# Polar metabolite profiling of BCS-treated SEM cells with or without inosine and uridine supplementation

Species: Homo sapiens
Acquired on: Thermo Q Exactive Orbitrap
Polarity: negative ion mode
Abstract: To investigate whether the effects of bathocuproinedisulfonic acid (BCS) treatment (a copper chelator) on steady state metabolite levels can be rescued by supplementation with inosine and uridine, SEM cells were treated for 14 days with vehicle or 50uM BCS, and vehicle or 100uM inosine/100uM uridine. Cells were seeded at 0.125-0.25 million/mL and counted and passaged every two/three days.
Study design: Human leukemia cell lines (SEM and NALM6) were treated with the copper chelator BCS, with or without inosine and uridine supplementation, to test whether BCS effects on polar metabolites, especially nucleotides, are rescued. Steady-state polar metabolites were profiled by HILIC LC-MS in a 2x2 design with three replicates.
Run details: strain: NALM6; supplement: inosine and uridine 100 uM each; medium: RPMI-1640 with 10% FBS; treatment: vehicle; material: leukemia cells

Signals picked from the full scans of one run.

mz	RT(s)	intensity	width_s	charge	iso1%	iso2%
175.087	810	3.0e4	26	-	-	-
393.031	811	6.8e4	19	-	-	-
145.100	811	4.3e4	20	-	-	-
229.036	811	4.0e4	41	-	-	-
127.005	812	7.7e5	32	-	-	-
377.036	812	7.2e4	35	-	-	-
269.030	812	4.4e4	17	-	-	-
456.024	812	3.2e4	10	-	-	-
403.052	814	4.3e4	41	-	-	-
398.967	814	3.1e4	11	-	-	-
175.036	814	2.7e4	20	-	-	-
102.020	814	2.6e4	7	-	-	-
89.024	815	7.8e5	10	-	-	-
259.009	815	3.1e5	17	1	11	-
570.998	815	8.6e4	53	-	-	-
315.000	815	7.7e4	22	-	-	-
175.019	815	6.5e4	43	-	-	-
394.944	815	5.1e4	28	-	-	-
445.062	815	4.7e4	14	-	-	-
265.020	815	4.3e4	17	-	-	-
479.049	815	4.2e4	14	-	-	-
427.958	815	3.7e4	8	-	-	-
174.964	815	3.6e4	29	-	-	-
206.031	815	2.9e4	14	-	-	-
312.008	816	1.4e5	115	-	-	-
210.993	816	6.5e4	13	-	-	-
370.042	816	4.5e4	20	-	-	-
229.987	816	4.1e4	41	-	-	-
155.036	816	3.0e4	12	-	-	-
273.025	817	2.7e5	24	1	12	-
123.058	817	3.7e4	53	-	-	-
492.932	817	3.4e4	14	-	-	-
280.983	817	2.8e4	6	-	-	-
381.031	817	2.7e4	11	-	-	-
380.047	818	1.1e5	16	-	-	-
92.027	818	3.8e4	54	-	-	-
391.052	818	3.6e4	22	-	-	-
164.029	818	3.2e4	7	-	-	-
156.003	818	3.1e4	18	-	-	-
130.052	818	3.0e4	17	-	-	-
151.005	818	2.6e4	14	-	-	-
336.057	820	2.0e5	16	-	-	-
180.031	820	3.5e4	104	-	-	-
219.042	820	3.3e4	29	-	-	-
243.015	820	3.0e4	11	-	-	-
576.067	820	2.9e4	16	-	-	-
369.008	821	7.6e4	14	-	-	-
85.004	821	4.5e4	73	-	-	-
347.043	822	5.2e4	13	-	-	-
140.984	822	4.4e4	20	-	-	-
428.933	822	4.1e4	18	-	-	-
280.903	822	3.8e4	24	-	-	-
138.003	822	3.7e4	22	-	-	-
194.047	822	3.6e4	23	-	-	-
124.005	822	3.4e4	19	-	-	-
164.985	822	3.4e4	86	-	-	-
216.981	822	2.5e4	13	-	-	-
313.004	823	4.8e5	159	-	-	-
317.015	823	1.3e5	22	-	-	-
556.974	823	5.8e4	16	-	-	-
241.036	823	4.7e4	37	-	-	-
463.072	823	4.0e4	23	-	-	-
231.051	823	3.8e4	29	-	-	-
288.967	823	3.7e4	16	-	-	-
150.003	823	3.4e4	26	-	-	-
235.171	823	3.2e4	16	-	-	-
398.957	823	3.1e4	13	-	-	-
169.027	823	3.0e4	27	-	-	-
173.083	823	3.0e4	29	-	-	-
183.031	823	2.9e4	30	-	-	-
285.025	824	3.9e5	20	1	15	-
112.989	824	2.4e5	37	-	-	-
284.041	824	8.5e4	23	-	-	-
288.950	824	7.9e4	99	-	-	-
174.014	824	5.7e4	31	-	-	-
359.062	824	3.8e4	12	-	-	-
126.906	824	3.4e4	12	-	-	-
89.024	826	7.4e5	10	-	-	-
271.009	826	1.3e5	26	-	-	-
531.976	826	4.7e4	21	-	-	-
276.044	826	4.5e4	12	-	-	-
135.021	826	3.5e4	24	-	-	-
215.986	826	3.4e4	72	-	-	-
220.147	826	3.3e4	55	-	-	-
111.029	826	3.1e4	29	-	-	-
143.036	826	3.1e4	43	-	-	-
136.864	826	2.9e4	7	-	-	-
307.031	826	2.6e4	8	-	-	-
156.945	827	3.1e4	25	-	-	-
329.015	827	3.0e4	38	-	-	-
185.119	827	2.6e4	8	-	-	-
319.013	828	1.5e5	27	1	15	-
541.067	828	1.2e5	17	-	-	-
335.008	828	1.1e5	17	-	-	-
334.050	828	3.7e4	11	-	-	-
100.012	828	3.5e4	39	-	-	-
187.062	828	3.5e4	80	-	-	-
135.058	828	2.8e4	29	-	-	-
159.067	829	3.3e4	39	-	-	-
313.878	829	3.3e4	38	-	-	-
